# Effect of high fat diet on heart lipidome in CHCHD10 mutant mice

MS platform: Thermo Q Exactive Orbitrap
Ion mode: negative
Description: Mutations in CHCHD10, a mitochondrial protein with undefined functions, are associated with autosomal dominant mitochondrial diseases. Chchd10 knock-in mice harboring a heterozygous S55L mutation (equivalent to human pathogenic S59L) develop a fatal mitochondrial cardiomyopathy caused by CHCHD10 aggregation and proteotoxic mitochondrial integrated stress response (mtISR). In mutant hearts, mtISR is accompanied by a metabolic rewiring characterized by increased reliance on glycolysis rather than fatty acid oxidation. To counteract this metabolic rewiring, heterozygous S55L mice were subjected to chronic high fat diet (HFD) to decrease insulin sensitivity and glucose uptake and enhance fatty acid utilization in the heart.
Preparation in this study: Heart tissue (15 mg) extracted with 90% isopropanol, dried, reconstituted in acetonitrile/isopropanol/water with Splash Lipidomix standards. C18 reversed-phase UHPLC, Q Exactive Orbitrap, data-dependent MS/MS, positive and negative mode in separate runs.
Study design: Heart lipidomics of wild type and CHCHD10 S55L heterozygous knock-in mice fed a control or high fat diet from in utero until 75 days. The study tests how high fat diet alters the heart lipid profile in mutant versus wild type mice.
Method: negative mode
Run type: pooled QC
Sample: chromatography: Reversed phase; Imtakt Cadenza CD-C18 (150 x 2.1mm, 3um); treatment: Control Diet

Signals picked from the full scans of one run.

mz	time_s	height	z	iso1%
1575.0680	929	2.1e5	1	75
231.0867	929	8.6e4	-	-
830.4806	929	6.6e5	-	-
813.5484	929	6.4e5	1	33
1493.0138	929	5.4e5	1	65
845.4270	929	5.0e5	-	-
926.5915	929	4.9e5	-	-
909.5500	929	4.6e5	1	61
928.5294	929	1.6e5	-	-
888.4364	929	1.0e5	-	-
1596.0516	929	1.0e5	-	-
847.4314	929	9.6e4	-	-
881.4775	930	4.6e5	-	-
686.4762	930	2.2e5	-	-
844.4200	930	1.5e5	-	-
803.4610	931	3.1e5	-	-
1266.9833	931	2.0e5	-	-
808.5496	931	1.4e5	-	-
840.4245	931	1.0e5	-	-
886.4313	931	2.4e5	1	67
843.4765	931	2.4e5	-	-
1514.9946	931	1.6e5	-	-
836.5217	932	3.8e5	1	62
949.4644	932	1.4e5	-	-
792.5163	932	1.3e5	-	-
1492.0104	932	5.8e5	-	-
846.4285	932	2.6e5	-	-
1533.0173	932	1.5e5	1	99
745.4482	932	1.4e5	-	-
943.4474	932	1.4e5	1	31
920.3828	932	8.1e4	-	-
831.4839	933	3.6e5	1	24
927.5948	933	3.2e5	1	49
844.4759	933	9.1e4	-	-
897.4528	933	8.8e4	-	-
953.5380	933	2.6e5	-	-
882.4802	933	2.3e5	-	-
1513.9911	933	1.7e5	-	-
1068.6689	933	1.2e5	1	89
865.4607	933	9.9e4	-	-
687.4797	933	9.5e4	-	-
937.5305	933	8.4e4	-	-
786.4762	934	1.1e5	-	-
898.4643	934	1.1e5	-	-
1519.0288	934	1.1e5	-	-
793.5217	934	8.2e4	-	-
916.4661	934	8.2e4	-	-
379.2679	935	1.1e5	-	-
911.5604	935	1.1e5	-	-
719.4888	935	4.9e5	-	-
906.5479	936	1.0e5	-	-
935.5363	936	8.4e4	-	-
1165.6896	937	2.7e5	1	72
939.5269	937	2.2e5	1	58
225.0399	937	1.4e5	-	-
634.8806	937	1.0e5	-	-
289.0561	937	9.9e4	-	-
311.1684	937	3.8e5	-	-
720.4901	937	1.7e5	-	-
1263.7177	937	1.5e5	-	-
831.5458	937	1.1e5	-	-
780.5514	937	8.4e4	-	-
856.4974	938	1.7e5	-	-
847.5476	938	1.5e5	-	-
249.9774	938	9.8e4	-	-
839.5042	938	3.2e5	1	48
939.9935	938	1.5e5	-	-
1248.7265	939	2.0e5	-	-
748.4889	940	5.5e5	1	50
602.4821	940	1.9e5	1	35
849.5458	940	8.7e4	-	-
838.5599	940	8.3e5	1	61
832.5491	940	3.5e5	1	60
866.5915	940	1.9e5	-	-
1264.7170	940	1.3e5	-	-
897.5021	940	1.2e5	-	-
695.9941	940	9.5e4	-	-
860.4957	940	8.2e4	-	-
907.4928	940	8.0e4	-	-
1247.7229	941	3.2e5	-	-
880.5103	941	3.2e5	1	60
339.1994	941	2.7e5	1	14
297.1525	941	1.4e5	-	-
932.4980	942	2.4e5	-	-
861.5837	942	1.4e5	-	-
931.9957	942	4.3e5	1	25
898.5520	942	3.4e5	1	38
346.0555	942	1.1e5	-	-
814.5301	943	5.3e5	1	24
778.5308	943	8.4e4	-	-
838.5193	943	1.9e5	-	-
248.9213	943	1.0e5	-	-
821.5301	944	2.7e5	-	-
831.4992	944	7.1e5	-	-
897.5493	944	6.0e5	-	-
808.5135	944	5.4e5	1	52
791.5013	944	9.7e4	-	-
862.4320	944	9.6e4	-	-
752.5354	945	8.0e5	-	-
776.5216	945	7.2e5	1	40
898.4832	945	3.1e5	1	57
860.5810	945	2.6e5	-	-
1517.0557	945	1.8e5	-	-
954.6584	945	1.7e5	-	-
1519.0576	945	1.2e5	-	-
1541.0441	945	9.0e4	-	-
915.4699	945	8.9e4	-	-
847.4857	945	4.1e5	1	43
843.5086	945	2.1e5	-	-
822.5316	945	1.7e5	-	-
820.4674	945	1.7e5	1	65
780.4798	945	1.4e5	-	-
1539.0351	945	1.3e5	-	-
893.4699	945	1.2e5	1	62
931.4947	946	4.6e5	-	-
765.5168	946	4.3e5	-	-
860.4852	946	2.0e5	1	47
970.5778	946	1.4e5	1	83
1166.9901	946	1.0e5	-	-
1545.0725	946	1.0e5	-	-
914.4567	946	9.5e4	-	-
325.1840	947	3.3e5	-	-
837.4933	947	1.4e5	-	-
846.4706	947	1.4e5	-	-
950.5872	947	1.3e5	-	-
763.5652	947	1.2e5	-	-
740.5235	947	1.0e5	-	-
832.5046	947	2.1e5	-	-
1518.0556	947	2.1e5	-	-
955.6625	947	1.2e5	-	-
844.5123	947	1.2e5	-	-
873.4982	947	9.2e4	-	-
960.4539	947	8.5e4	-	-
725.4763	947	8.1e4	-	-
825.5042	948	1.8e5	-	-
892.4652	948	1.7e5	-	-
1526.0220	948	1.3e5	1	99
1540.0382	948	1.2e5	-	-
1509.0913	948	1.1e5	1	51
949.5914	948	1.1e5	-	-
802.5498	948	4.5e5	-	-
1013.5534	948	1.2e5	-	-
785.5174	948	9.2e4	-	-
857.5158	949	1.6e5	-	-
1065.9941	949	1.3e5	-	-
812.4879	949	9.9e4	-	-
1018.6578	949	9.2e4	-	-
842.4951	949	1.1e5	-	-
1594.0843	950	2.3e5	-	-
961.5488	950	2.0e5	-	-
1585.1167	950	1.4e5	1	65
816.5565	950	1.1e5	-	-
795.5569	950	8.4e4	-	-
893.5660	951	7.4e5	1	53
1221.7462	951	5.3e5	1	66
890.5540	951	4.3e5	1	54
1012.5497	951	2.3e5	-	-
775.5408	951	2.1e5	-	-
778.5685	951	1.7e5	1	43
1006.5335	951	1.7e5	-	-
928.5448	951	1.4e5	1	63
960.5372	951	1.4e5	-	-
990.5543	951	1.0e5	1	71
879.5851	952	7.8e5	-	-
834.5293	952	6.4e5	1	54
866.5475	952	5.6e5	-	-
870.5576	952	3.4e5	-	-
820.5497	952	3.0e5	-	-
856.5086	952	2.1e5	-	-
1017.6547	952	9.9e4	-	-
1568.0665	952	1.6e5	-	-
803.5476	952	1.6e5	-	-
936.5333	952	1.5e5	-	-
810.5652	952	1.5e5	-	-
782.5332	952	8.3e4	-	-
986.5346	953	3.2e5	1	54
924.5598	954	3.9e5	1	63
271.0456	954	1.2e5	-	-
869.5551	954	5.7e5	-	-
810.5275	954	3.1e5	-	-
737.4968	954	2.8e5	-	-
964.5402	954	2.0e5	-	-
1559.1016	954	1.8e5	1	117
902.5305	955	4.3e5	-	-
694.9938	956	2.7e5	-	-
1595.0860	956	2.7e5	-	-
1205.7509	956	8.3e5	1	64
736.4924	956	5.7e5	-	-
980.5160	956	4.8e5	1	62
991.6386	956	4.2e5	1	78
797.5331	956	2.5e5	-	-
920.5542	957	7.9e5	1	31
903.5339	957	2.6e5	-	-
935.5314	957	4.2e5	-	-
806.5346	958	3.8e5	-	-
1366.9765	958	3.0e5	-	-
212.7679	958	3.4e5	-	-
855.5765	959	6.7e5	-	-
934.5219	959	4.6e5	-	-
851.6313	960	9.3e5	-	-
